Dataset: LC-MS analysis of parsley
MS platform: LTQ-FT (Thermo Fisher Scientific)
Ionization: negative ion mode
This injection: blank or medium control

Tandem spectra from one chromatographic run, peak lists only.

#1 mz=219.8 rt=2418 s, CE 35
strong (>30%): 201.1 201.9
medium (5-30%): 220.2
weak (<5%): 175.0 204.7

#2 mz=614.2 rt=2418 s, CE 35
strong (>30%): 460.6 518.0 523.5 550.0 553.7 567.9 569.3 570.7 604.3 609.5

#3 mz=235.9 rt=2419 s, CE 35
strong (>30%): 145.9
medium (5-30%): 191.2 192.0
weak (<5%): 102.0 143.9 174.2 207.2 217.4 218.4 236.0

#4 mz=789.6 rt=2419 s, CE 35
strong (>30%): 668.7 767.3 770.4 771.4
medium (5-30%): 487.5 732.1 743.9 747.7 755.1 789.7

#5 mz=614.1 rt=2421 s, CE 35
strong (>30%): 566.1 595.9 604.2
medium (5-30%): 522.5 533.4 570.8 578.2 597.0 613.9

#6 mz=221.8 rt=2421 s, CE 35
strong (>30%): 203.0 203.9
medium (5-30%): 159.3 176.1 177.1 178.0 222.1
weak (<5%): 153.2 186.0 207.0

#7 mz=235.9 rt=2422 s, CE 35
strong (>30%): 145.9
medium (5-30%): 191.0 191.7 217.3
weak (<5%): 101.8 173.8 179.0 218.0

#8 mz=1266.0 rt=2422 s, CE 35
strong (>30%): 1106.1
medium (5-30%): 1004.0 1006.0 1164.4 1219.5 1237.0

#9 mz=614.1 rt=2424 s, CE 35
strong (>30%): 567.9 595.9 605.3
medium (5-30%): 382.3 408.2 478.1 516.0 573.4 585.9 613.8

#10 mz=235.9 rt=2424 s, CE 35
strong (>30%): 145.9
medium (5-30%): 101.9 191.4 192.0 217.2 218.0
weak (<5%): 148.1 202.1 221.1

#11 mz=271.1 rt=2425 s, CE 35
strong (>30%): 225.1 253.1
medium (5-30%): 226.8 235.0
weak (<5%): 144.8 186.0 227.5 229.0 251.3 256.9

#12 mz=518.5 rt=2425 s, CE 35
strong (>30%): 450.9 472.0 473.0 474.5 500.1
medium (5-30%): 384.1 473.7 487.1 499.2 501.3

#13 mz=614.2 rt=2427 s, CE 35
strong (>30%): 560.9 568.0 570.4 590.9 596.0 597.2
medium (5-30%): 497.3 523.4 554.1 592.7

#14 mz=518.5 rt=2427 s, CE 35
strong (>30%): 291.0 474.3 500.8 504.3
medium (5-30%): 388.1 434.9 438.5 455.3 496.9 499.7

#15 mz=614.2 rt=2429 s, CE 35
strong (>30%): 546.6 560.7 568.0 575.6 614.0
medium (5-30%): 528.1 549.9 556.1 587.8 605.7

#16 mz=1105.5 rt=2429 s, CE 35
strong (>30%): 1086.2 1105.1
medium (5-30%): 963.8 1034.1 1066.2

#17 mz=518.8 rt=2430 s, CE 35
strong (>30%): 235.0 406.7 451.1 472.9 482.1 500.7 509.6 510.4
medium (5-30%): 400.6 481.0

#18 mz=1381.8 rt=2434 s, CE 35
strong (>30%): 1381.7

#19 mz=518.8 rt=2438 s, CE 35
strong (>30%): 413.1 428.3 472.8 500.8 509.7
medium (5-30%): 405.0 459.5 474.6 488.8 519.0

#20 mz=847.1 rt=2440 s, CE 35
strong (>30%): 569.4 630.4 739.8 758.6 806.6 825.9 829.6 831.9
medium (5-30%): 828.2

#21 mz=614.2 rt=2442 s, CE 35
strong (>30%): 546.1 551.8 568.1 569.8 590.8 596.2 605.4
medium (5-30%): 467.6 531.2 577.8

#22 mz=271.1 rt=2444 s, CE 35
strong (>30%): 225.1
medium (5-30%): 226.8 253.0
weak (<5%): 199.3 209.3 210.9 227.4 235.0 244.0 256.2

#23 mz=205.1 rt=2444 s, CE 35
strong (>30%): 187.1
weak (<5%): 159.0 160.9 189.0

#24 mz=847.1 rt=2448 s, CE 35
strong (>30%): 380.1 760.6 782.6 800.7 829.3 837.2 846.9
medium (5-30%): 737.2 774.9 827.1

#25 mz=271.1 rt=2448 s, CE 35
strong (>30%): 225.1
medium (5-30%): 227.1 253.0
weak (<5%): 86.1 165.7 197.1 211.0 217.6 228.0 251.1

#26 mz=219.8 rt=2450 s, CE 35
strong (>30%): 201.1 202.1
medium (5-30%): 219.9
weak (<5%): 148.9 154.1 159.0 172.9 175.1 176.1 203.0

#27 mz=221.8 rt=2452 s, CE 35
strong (>30%): 203.7
medium (5-30%): 177.9 205.2 221.9
weak (<5%): 123.8 137.0 185.8 201.2 204.3

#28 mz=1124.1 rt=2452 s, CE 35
strong (>30%): 338.2 1080.0 1104.3

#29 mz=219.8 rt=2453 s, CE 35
strong (>30%): 201.1 201.9
weak (<5%): 174.1 175.0 184.9 191.1 203.0 205.2 219.8

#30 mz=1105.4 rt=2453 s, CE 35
strong (>30%): 955.9 1085.7
medium (5-30%): 1024.4 1061.1

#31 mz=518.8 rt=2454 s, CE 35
strong (>30%): 335.3 428.4 442.8 473.1 487.6 501.0 505.1
medium (5-30%): 305.0 475.2 483.3

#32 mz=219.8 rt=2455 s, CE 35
strong (>30%): 201.1 202.1
weak (<5%): 127.3 161.0 175.1 176.1 184.0 203.0 203.9 219.8

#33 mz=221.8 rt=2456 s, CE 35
strong (>30%): 203.3 203.9
medium (5-30%): 177.3 178.2 201.1 205.2 222.0
weak (<5%): 176.1 185.8 206.1

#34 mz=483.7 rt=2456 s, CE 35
strong (>30%): 387.2 437.1 465.2 475.1
medium (5-30%): 289.3 415.4 416.7 434.0 439.6 483.7

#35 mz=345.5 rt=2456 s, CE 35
strong (>30%): 299.0 301.0 301.9 327.1
medium (5-30%): 276.2 308.1 309.3 310.1 318.0 328.3

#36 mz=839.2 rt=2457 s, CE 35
strong (>30%): 790.7 800.6 812.0 815.9 829.0
medium (5-30%): 682.7 780.1 820.8 821.8

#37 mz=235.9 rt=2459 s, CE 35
strong (>30%): 145.9
medium (5-30%): 190.8 191.9
weak (<5%): 174.1 182.8 207.1 217.2 217.9 220.9

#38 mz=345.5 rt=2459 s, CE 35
strong (>30%): 252.8 281.0 299.0 327.2
medium (5-30%): 223.3 300.1 302.1 309.1 310.1 328.2

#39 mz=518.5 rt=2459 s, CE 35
strong (>30%): 472.0 473.1 491.0 500.6
medium (5-30%): 302.3 344.9 453.7 460.6 474.3 480.7

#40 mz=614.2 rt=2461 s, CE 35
strong (>30%): 315.2 467.5 531.9 550.1 564.9 567.8 572.3 596.3
medium (5-30%): 526.9 545.9

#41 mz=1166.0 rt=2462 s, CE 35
strong (>30%): 1006.2
medium (5-30%): 1119.7 1155.0
weak (<5%): 1148.5

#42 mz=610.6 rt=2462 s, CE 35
strong (>30%): 519.9 526.9 563.9 592.0 592.9 601.2 610.9
medium (5-30%): 542.1 543.1 565.2

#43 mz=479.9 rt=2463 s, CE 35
strong (>30%): 434.1 435.7 438.1
medium (5-30%): 329.3 412.0 441.1 453.9 461.1 462.1 463.3

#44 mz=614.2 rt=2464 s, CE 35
strong (>30%): 424.1 523.4 568.2 595.4 596.3
medium (5-30%): 499.3 558.7 569.2 571.1 612.1

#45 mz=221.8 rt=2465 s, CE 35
strong (>30%): 203.7
medium (5-30%): 147.1 177.1 186.1 204.7 207.1 221.9
weak (<5%): 83.1 178.2

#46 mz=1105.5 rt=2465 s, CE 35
strong (>30%): 794.4 954.7 1061.7 1085.8
medium (5-30%): 1105.7

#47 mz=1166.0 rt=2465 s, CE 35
strong (>30%): 1006.1 1040.7 1147.5
medium (5-30%): 470.1 906.0 1134.7 1137.5

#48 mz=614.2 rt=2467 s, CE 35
strong (>30%): 494.5 567.9 589.8 591.8 596.0 599.6
medium (5-30%): 523.6 539.0 551.5 583.9

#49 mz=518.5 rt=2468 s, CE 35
strong (>30%): 471.9 500.1 500.9
medium (5-30%): 320.4 443.7 470.5 472.8 482.4 495.6 509.3

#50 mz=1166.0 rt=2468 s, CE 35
strong (>30%): 1005.9 1150.3
medium (5-30%): 906.1 1039.3 1093.6 1146.5 1156.7

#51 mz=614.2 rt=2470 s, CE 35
strong (>30%): 489.2 507.5 568.1 571.1 591.5
medium (5-30%): 382.1 542.4 546.9 569.1 596.8

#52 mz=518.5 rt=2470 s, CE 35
strong (>30%): 226.0 445.2 450.3 453.0 454.9 473.3 482.2 501.4 509.3
medium (5-30%): 304.0

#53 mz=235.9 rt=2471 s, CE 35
strong (>30%): 145.9
medium (5-30%): 191.2 192.0 217.3
weak (<5%): 101.9 147.9 200.1 208.4 215.2 218.2

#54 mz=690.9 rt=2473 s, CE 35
strong (>30%): 523.6 603.4 626.9 628.3 648.0 667.6 668.5 672.7
medium (5-30%): 604.1 655.1

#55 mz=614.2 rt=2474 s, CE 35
strong (>30%): 423.8 469.1 536.5 546.8 568.6 569.8 579.6 592.0 596.3 604.4

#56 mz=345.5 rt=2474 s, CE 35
strong (>30%): 299.3 309.2 327.1 328.1
medium (5-30%): 256.9 262.1 281.1 300.8 301.9 310.0

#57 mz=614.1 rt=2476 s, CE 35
strong (>30%): 546.9 568.0 570.5 581.6 582.4 595.6 597.1 614.4
medium (5-30%): 539.9 540.7

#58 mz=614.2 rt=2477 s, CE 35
strong (>30%): 568.0 595.9 605.2
medium (5-30%): 327.0 385.0 400.1 552.3 554.9 597.2 604.0

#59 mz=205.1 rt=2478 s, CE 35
strong (>30%): 187.1
weak (<5%): 160.9 189.1

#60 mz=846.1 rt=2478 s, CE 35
strong (>30%): 800.0 802.5 818.4 827.7
medium (5-30%): 756.2 789.5

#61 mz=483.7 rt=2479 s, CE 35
strong (>30%): 399.9 436.5 437.1 439.2 440.9 464.7 465.7
medium (5-30%): 393.7 422.2 438.1

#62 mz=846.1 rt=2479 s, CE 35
strong (>30%): 800.6 801.4 819.9 828.7 837.0
medium (5-30%): 714.8

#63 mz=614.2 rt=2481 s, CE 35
strong (>30%): 487.6 567.8 596.0 605.2
medium (5-30%): 342.6 439.0 466.9 568.8 570.9 590.8

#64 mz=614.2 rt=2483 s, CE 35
strong (>30%): 517.1 524.0 526.7 530.0 533.9 560.8 567.9 590.1 590.9 605.8

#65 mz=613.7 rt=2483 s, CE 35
strong (>30%): 567.0 569.3 578.0 595.6
medium (5-30%): 310.0 438.0 453.9 585.9 604.9 613.9

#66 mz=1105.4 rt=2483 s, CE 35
strong (>30%): 1086.0 1087.5
medium (5-30%): 1061.8 1090.4

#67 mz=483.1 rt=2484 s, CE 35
strong (>30%): 387.1 430.2 436.7 437.3 439.5 458.5 459.9 464.7 474.5 483.2

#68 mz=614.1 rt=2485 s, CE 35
strong (>30%): 521.7 529.6 567.8 578.2 587.3 591.7 595.9 597.0
medium (5-30%): 523.3 595.2

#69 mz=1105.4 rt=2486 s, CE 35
strong (>30%): 1085.7 1091.2
medium (5-30%): 544.4 744.2 1061.7 1073.7

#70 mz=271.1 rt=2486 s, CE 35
strong (>30%): 225.1
medium (5-30%): 226.9 253.0
weak (<5%): 193.3 229.0 234.9 251.2 252.4 255.1 261.8

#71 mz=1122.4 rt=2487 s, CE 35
strong (>30%): 1113.1 1114.4
medium (5-30%): 972.8 1026.9

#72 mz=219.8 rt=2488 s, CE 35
strong (>30%): 201.1 201.9
medium (5-30%): 204.7
weak (<5%): 172.9 175.4 191.1 219.9

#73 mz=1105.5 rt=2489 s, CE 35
strong (>30%): 904.1 1066.0 1086.4 1105.4

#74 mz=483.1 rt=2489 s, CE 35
strong (>30%): 395.0 437.2 438.2 465.0
medium (5-30%): 382.6 408.8 415.1 421.3 429.2 460.0

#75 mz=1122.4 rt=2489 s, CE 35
strong (>30%): 1122.0

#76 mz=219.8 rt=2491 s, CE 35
strong (>30%): 201.2 202.1
medium (5-30%): 175.1
weak (<5%): 150.9 176.0 202.9 204.9

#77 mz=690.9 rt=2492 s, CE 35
strong (>30%): 582.7 627.1 629.0 641.3 647.2 673.0
medium (5-30%): 645.2 662.8 664.0 683.2

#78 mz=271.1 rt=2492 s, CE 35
strong (>30%): 225.1
medium (5-30%): 227.0 252.9
weak (<5%): 165.1 196.7 202.9 209.2 229.1 232.9

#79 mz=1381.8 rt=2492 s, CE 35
strong (>30%): 1372.4

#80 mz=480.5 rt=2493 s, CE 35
strong (>30%): 332.3 392.9 433.8 435.2 436.2 437.1 448.5
medium (5-30%): 416.6 467.4 471.0

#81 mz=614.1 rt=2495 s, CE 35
strong (>30%): 558.7 569.3 569.9 590.8 594.6 595.9 604.5 605.2 613.8
medium (5-30%): 551.1

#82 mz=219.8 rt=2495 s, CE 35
strong (>30%): 201.1 202.0
medium (5-30%): 175.0
weak (<5%): 174.0 177.1 184.0 185.0 191.1 205.0 219.6

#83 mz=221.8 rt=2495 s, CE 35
strong (>30%): 203.7
medium (5-30%): 177.1 178.1 206.3
weak (<5%): 96.9 167.3 199.9 205.4 222.0

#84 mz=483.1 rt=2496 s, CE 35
strong (>30%): 387.1 422.4 436.9 437.5 447.4 450.9 463.4 465.6 466.3 474.5

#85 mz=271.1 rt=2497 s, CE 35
strong (>30%): 225.0 253.0
medium (5-30%): 227.1
weak (<5%): 128.8 203.0 209.2 228.4 235.2 243.0 254.3

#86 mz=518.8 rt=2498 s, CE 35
strong (>30%): 472.2 473.3 486.9 503.7 509.5
medium (5-30%): 272.2 475.3 500.9 510.4 512.6

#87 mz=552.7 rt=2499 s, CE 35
strong (>30%): 506.4 534.8 543.8
medium (5-30%): 367.9 452.0 480.9 493.7 512.0 530.9 552.8

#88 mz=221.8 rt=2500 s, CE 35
strong (>30%): 203.9
medium (5-30%): 176.2 178.0 203.2 205.0 207.1 221.8
weak (<5%): 177.1 200.8 202.2

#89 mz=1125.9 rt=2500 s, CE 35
strong (>30%): 915.5

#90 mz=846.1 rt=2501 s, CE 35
strong (>30%): 750.5 801.6 810.5 827.8
medium (5-30%): 732.3 809.2 825.2

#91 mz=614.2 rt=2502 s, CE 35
strong (>30%): 567.6 569.4 571.0 605.1 606.0
medium (5-30%): 559.2 568.4 593.3 594.3 597.1

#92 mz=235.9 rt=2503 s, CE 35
strong (>30%): 145.9 191.6
medium (5-30%): 217.2
weak (<5%): 101.9 148.0 164.1 190.0 194.0 218.0 221.0

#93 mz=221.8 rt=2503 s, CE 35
strong (>30%): 203.0 203.8
medium (5-30%): 176.1 177.9 186.2 206.1 221.8
weak (<5%): 123.1

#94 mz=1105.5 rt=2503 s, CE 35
strong (>30%): 1015.3 1023.0 1086.1
medium (5-30%): 975.9 1087.8

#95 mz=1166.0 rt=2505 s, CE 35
strong (>30%): 1006.2
medium (5-30%): 724.3 1071.2 1134.7

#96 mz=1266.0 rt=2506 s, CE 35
strong (>30%): 1106.3
medium (5-30%): 1006.2

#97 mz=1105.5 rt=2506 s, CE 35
strong (>30%): 773.9 894.2 1069.1

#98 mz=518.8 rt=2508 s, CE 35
strong (>30%): 333.2 410.5 434.1 435.1 457.4 472.1 473.3 476.1 500.9 518.7

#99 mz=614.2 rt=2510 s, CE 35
strong (>30%): 604.3
medium (5-30%): 466.1 534.9 541.1 551.8 593.1 595.9 597.6 598.9 614.5

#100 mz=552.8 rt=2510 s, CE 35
strong (>30%): 506.5 529.9 535.0
medium (5-30%): 271.2 433.6 485.0 507.4 508.0 508.7 517.3
